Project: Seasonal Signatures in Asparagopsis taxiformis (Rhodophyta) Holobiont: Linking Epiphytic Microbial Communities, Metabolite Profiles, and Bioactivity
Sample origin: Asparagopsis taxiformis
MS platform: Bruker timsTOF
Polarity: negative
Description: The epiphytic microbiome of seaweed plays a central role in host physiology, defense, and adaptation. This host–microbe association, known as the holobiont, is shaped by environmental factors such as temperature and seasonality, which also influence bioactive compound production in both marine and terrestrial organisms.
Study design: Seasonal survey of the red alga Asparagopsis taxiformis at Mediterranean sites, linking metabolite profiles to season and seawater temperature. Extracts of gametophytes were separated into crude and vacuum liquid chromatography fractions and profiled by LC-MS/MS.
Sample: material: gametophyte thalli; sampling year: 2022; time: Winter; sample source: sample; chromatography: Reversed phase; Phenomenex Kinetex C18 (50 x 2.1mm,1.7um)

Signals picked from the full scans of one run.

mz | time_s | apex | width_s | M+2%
136.8922 | 558 | 1.2e3 | 17 | -
823.5221 | 560 | 4.6e3 | 22 | -
469.2874 | 560 | 2.7e3 | 63 | -
801.4812 | 560 | 1.9e3 | 11 | -
305.0042 | 560 | 1.5e3 | 15 | -
406.2889 | 560 | 1.4e3 | 26 | -
493.3724 | 562 | 3.5e3 | 9 | -
545.3887 | 562 | 2.5e3 | 7 | -
668.3186 | 564 | 4.2e3 | 37 | -
172.9109 | 564 | 4.0e3 | 15 | -
682.3338 | 564 | 2.4e3 | 52 | -
665.4412 | 564 | 2.3e3 | 7 | -
391.0217 | 564 | 2.0e3 | 22 | -
871.5235 | 564 | 1.9e3 | 11 | -
726.6258 | 564 | 1.6e3 | 43 | -
797.4987 | 566 | 2.1e3 | 7 | -
920.4714 | 566 | 1.9e3 | 9 | -
865.5155 | 567 | 4.1e3 | 6 | -
884.4948 | 567 | 3.7e3 | 13 | -
944.5145 | 567 | 2.6e3 | 15 | -
704.4699 | 567 | 2.5e3 | 9 | -
823.4880 | 571 | 3.1e3 | 7 | 44
865.4003 | 571 | 2.2e3 | 7 | -
588.4667 | 573 | 4.6e3 | 7 | -
555.8515 | 573 | 2.0e3 | 18 | -
867.5453 | 575 | 2.6e3 | 16 | -
808.5322 | 575 | 2.4e3 | 18 | -
853.5247 | 575 | 2.3e3 | 13 | -
488.2582 | 575 | 1.8e3 | 9 | -
881.4922 | 575 | 1.7e3 | 11 | -
614.4469 | 576 | 4.1e3 | 17 | -
785.5060 | 576 | 3.9e3 | 13 | -
652.2873 | 576 | 3.6e3 | 11 | -
470.9695 | 576 | 3.5e3 | 7 | -
638.2720 | 576 | 2.7e3 | 11 | -
717.4717 | 576 | 2.4e3 | 20 | -
612.2735 | 576 | 2.3e3 | 7 | -
297.2796 | 576 | 1.7e3 | 9 | -
715.4577 | 578 | 2.9e3 | 15 | -
927.3448 | 580 | 4.0e3 | 11 | -
243.1799 | 580 | 4.0e3 | 11 | -
782.3916 | 580 | 3.9e3 | 9 | -
328.2867 | 580 | 3.6e3 | 9 | -
837.5158 | 580 | 2.7e3 | 17 | -
408.3275 | 580 | 2.2e3 | 9 | -
605.4094 | 580 | 2.1e3 | 13 | -
510.2638 | 582 | 2.5e3 | 127 | -
898.5414 | 582 | 2.3e3 | 39 | -
625.5608 | 584 | 4.2e3 | 9 | -
839.5495 | 584 | 2.7e3 | 21 | -
829.5327 | 586 | 3.6e3 | 8 | -
126.9222 | 586 | 2.0e3 | 74 | -
705.4735 | 586 | 1.2e3 | 8 | -
953.5846 | 588 | 3.0e3 | 13 | -
999.5887 | 588 | 1.8e3 | 9 | -
1013.6054 | 588 | 1.6e3 | 8 | -
823.5243 | 588 | 1.5e3 | 21 | -
367.3586 | 588 | 1.4e3 | 11 | -
883.5220 | 590 | 3.7e3 | 21 | -
461.3647 | 590 | 2.7e3 | 9 | -
929.3558 | 590 | 2.6e3 | 17 | -
124.9246 | 590 | 1.6e3 | 19 | -
626.4820 | 592 | 4.5e3 | 9 | -
669.6232 | 592 | 3.7e3 | 9 | -
930.5010 | 592 | 2.4e3 | 9 | -
884.4994 | 592 | 2.2e3 | 7 | -
634.2785 | 592 | 2.0e3 | 8 | -
920.4712 | 592 | 1.9e3 | 11 | -
885.5543 | 592 | 1.6e3 | 19 | -
511.2611 | 592 | 1.5e3 | 72 | -
678.2795 | 593 | 2.4e3 | 11 | -
537.3055 | 593 | 2.3e3 | 13 | -
917.4427 | 593 | 1.4e3 | 9 | -
612.2736 | 595 | 4.6e3 | 11 | -
134.8949 | 595 | 3.6e3 | 55 | -
479.3749 | 595 | 3.1e3 | 24 | -
468.2505 | 595 | 1.9e3 | 7 | -
448.2453 | 595 | 1.9e3 | 7 | -
677.2825 | 595 | 1.8e3 | 11 | -
475.3226 | 595 | 1.6e3 | 7 | -
703.3015 | 595 | 1.5e3 | 15 | -
136.8922 | 595 | 1.4e3 | 24 | -
521.3282 | 597 | 3.9e3 | 9 | -
536.2951 | 597 | 3.5e3 | 13 | -
642.4783 | 597 | 3.3e3 | 19 | -
305.0038 | 597 | 3.0e3 | 13 | -
345.0165 | 597 | 2.5e3 | 13 | -
560.2797 | 597 | 1.9e3 | 9 | -
297.2804 | 597 | 1.8e3 | 9 | -
656.2993 | 597 | 1.6e3 | 9 | -
725.4430 | 599 | 2.4e3 | 19 | -
603.4317 | 599 | 1.8e3 | 7 | -
630.4786 | 601 | 3.9e3 | 9 | -
601.4525 | 601 | 1.3e3 | 9 | -
561.4558 | 603 | 4.6e3 | 9 | -
605.4072 | 603 | 3.4e3 | 9 | -
653.3756 | 603 | 3.1e3 | 11 | -
859.5222 | 603 | 2.4e3 | 18 | -
845.5083 | 603 | 2.3e3 | 42 | -
383.3175 | 605 | 4.2e3 | 13 | -
536.1584 | 605 | 3.4e3 | 9 | -
639.5767 | 605 | 3.2e3 | 9 | -
720.3208 | 605 | 1.6e3 | 21 | -
884.5210 | 606 | 1.9e3 | 14 | -
633.4410 | 608 | 3.6e3 | 7 | -
381.3743 | 608 | 2.8e3 | 18 | -
481.3031 | 608 | 1.8e3 | 85 | -
702.3065 | 608 | 1.7e3 | 14 | -
687.5060 | 608 | 1.6e3 | 17 | -
867.5465 | 610 | 4.3e3 | 33 | -
767.5312 | 610 | 4.3e3 | 12 | -
853.5330 | 610 | 4.2e3 | 48 | -
850.5084 | 610 | 3.8e3 | 46 | -
824.5088 | 610 | 2.7e3 | 9 | -
583.8826 | 610 | 2.3e3 | 22 | -
239.0612 | 610 | 2.1e3 | 9 | -
124.9246 | 610 | 1.9e3 | 44 | -
840.4837 | 610 | 1.8e3 | 33 | -
1035.5113 | 610 | 1.5e3 | 22 | -
1033.5111 | 610 | 1.3e3 | 12 | -
936.3988 | 610 | 1.2e3 | 9 | -
452.2952 | 612 | 4.0e3 | 102 | -
538.4494 | 612 | 3.1e3 | 12 | -
528.4279 | 612 | 2.5e3 | 12 | -
716.5144 | 612 | 2.4e3 | 14 | -
885.5367 | 612 | 2.2e3 | 35 | -
441.2633 | 612 | 2.0e3 | 39 | -
574.4332 | 612 | 1.9e3 | 11 | -
938.3981 | 612 | 1.8e3 | 11 | -
747.5098 | 612 | 1.7e3 | 20 | -
773.4419 | 613 | 2.7e3 | 18 | -
626.2721 | 613 | 2.4e3 | 11 | -
771.4424 | 613 | 2.2e3 | 22 | -
564.4048 | 613 | 2.2e3 | 12 | -
707.4864 | 613 | 2.1e3 | 7 | -
865.5287 | 613 | 1.7e3 | 37 | -
902.4229 | 613 | 1.5e3 | 9 | -
900.4230 | 613 | 1.4e3 | 12 | -
734.3106 | 615 | 3.8e3 | 9 | -
669.4785 | 615 | 3.3e3 | 11 | -
965.4303 | 615 | 2.7e3 | 25 | -
864.5228 | 615 | 1.7e3 | 35 | -
657.3377 | 615 | 1.2e3 | 9 | -
939.3530 | 617 | 2.0e3 | 9 | -
847.4997 | 617 | 1.9e3 | 7 | -
779.4511 | 617 | 1.7e3 | 7 | -
828.5562 | 617 | 1.4e3 | 7 | -
881.5635 | 617 | 1.4e3 | 9 | -
771.5178 | 619 | 4.0e3 | 13 | -
923.4045 | 619 | 3.1e3 | 9 | -
801.5110 | 619 | 2.8e3 | 9 | -
800.5105 | 619 | 2.6e3 | 15 | -
887.4492 | 619 | 2.5e3 | 22 | -
1011.4367 | 619 | 2.2e3 | 18 | -
599.3698 | 619 | 1.8e3 | 73 | -
811.5216 | 619 | 1.5e3 | 13 | -
937.4183 | 621 | 3.1e3 | 9 | -
889.4525 | 621 | 2.7e3 | 17 | -
999.5900 | 621 | 2.0e3 | 15 | -
585.5299 | 621 | 1.6e3 | 35 | -
172.8837 | 621 | 1.3e3 | 9 | -
973.4182 | 622 | 2.4e3 | 11 | -
647.4565 | 622 | 2.4e3 | 9 | -
987.4334 | 622 | 2.1e3 | 11 | -
843.5457 | 622 | 1.7e3 | 33 | -
1013.6064 | 622 | 1.6e3 | 15 | -
378.2971 | 622 | 1.5e3 | 35 | -
733.5027 | 624 | 2.7e3 | 15 | -
264.8198 | 624 | 2.6e3 | 111 | -
262.8219 | 624 | 2.5e3 | 69 | -
365.2659 | 624 | 1.8e3 | 42 | -
714.3411 | 624 | 1.2e3 | 9 | -
911.5530 | 626 | 4.6e3 | 13 | -
891.4502 | 626 | 4.4e3 | 9 | 99
826.5256 | 626 | 3.3e3 | 15 | -
677.2801 | 626 | 1.9e3 | 42 | -
855.5447 | 626 | 1.5e3 | 22 | -
391.0220 | 628 | 4.6e3 | 13 | -
555.2678 | 628 | 3.5e3 | 106 | -
332.2964 | 628 | 3.1e3 | 19 | -
489.3810 | 628 | 1.6e3 | 35 | -
393.3744 | 630 | 4.4e3 | 15 | -
496.2833 | 630 | 3.6e3 | 15 | -
717.6107 | 630 | 2.8e3 | 84 | -
645.5137 | 630 | 2.2e3 | 75 | -
363.1855 | 630 | 1.9e3 | 103 | -
764.5797 | 630 | 1.6e3 | 48 | -
352.2058 | 630 | 1.5e3 | 39 | -
475.3232 | 632 | 3.5e3 | 8 | -
931.4581 | 632 | 3.3e3 | 8 | -
887.5726 | 632 | 2.5e3 | 19 | -
927.4713 | 632 | 2.3e3 | 9 | -
678.2784 | 632 | 2.1e3 | 15 | -
827.5511 | 632 | 2.1e3 | 28 | -
619.4228 | 634 | 3.9e3 | 9 | -
927.3543 | 634 | 3.8e3 | 19 | -
759.5205 | 634 | 2.6e3 | 17 | -
331.2871 | 636 | 3.6e3 | 65 | -
662.3283 | 636 | 3.3e3 | 8 | -
941.3688 | 636 | 3.3e3 | 15 | 46
